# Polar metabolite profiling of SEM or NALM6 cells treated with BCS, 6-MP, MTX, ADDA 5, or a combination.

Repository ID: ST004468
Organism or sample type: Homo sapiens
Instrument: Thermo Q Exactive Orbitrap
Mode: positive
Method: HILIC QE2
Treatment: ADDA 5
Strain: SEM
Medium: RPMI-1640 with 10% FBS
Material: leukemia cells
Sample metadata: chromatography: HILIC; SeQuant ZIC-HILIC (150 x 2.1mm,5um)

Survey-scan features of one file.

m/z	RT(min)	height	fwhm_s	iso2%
293.097	10.34	1.3e7	15	-
174.040	10.34	3.1e6	16	-
210.061	10.37	1.3e7	16	2
192.050	10.37	1.0e7	16	-
191.066	10.39	5.5e6	15	-
233.026	10.39	5.1e6	13	-
350.071	10.42	6.6e6	25	-
278.086	10.42	2.7e6	29	-
329.061	10.42	2.3e6	13	-
231.097	10.42	2.2e6	18	-
322.076	10.42	1.8e6	23	-
332.060	10.47	2.5e6	28	-
291.082	10.49	3.9e6	13	-
244.045	10.49	2.4e6	15	-
204.050	10.51	6.0e6	12	-
231.011	10.54	7.5e6	13	-
314.108	10.59	2.9e6	15	-
390.063	10.61	2.3e6	29	-
263.123	10.66	4.9e6	12	-
148.060	10.74	4.9e6	15	-
347.071	10.86	1.0e7	15	2
369.053	10.86	5.0e6	13	3
489.084	10.93	1.7e6	13	-
391.098	10.98	4.8e6	13	6
340.087	11.03	8.2e6	19	-
261.071	11.03	1.7e6	16	-
313.066	11.08	2.0e6	13	-
210.061	11.11	1.3e7	13	2
570.998	11.13	2.9e6	15	15
508.003	11.16	2.4e7	15	3
529.971	11.16	9.3e6	16	16
737.993	11.16	4.1e6	15	20
405.009	11.16	3.0e6	15	-
226.056	11.16	1.8e6	15	-
136.062	11.18	2.6e6	58	-
365.082	11.20	1.2e7	24	3
231.011	11.23	2.7e6	24	-
134.045	11.35	4.5e6	12	-
177.051	11.38	3.8e6	12	-
199.032	11.38	1.9e6	12	-
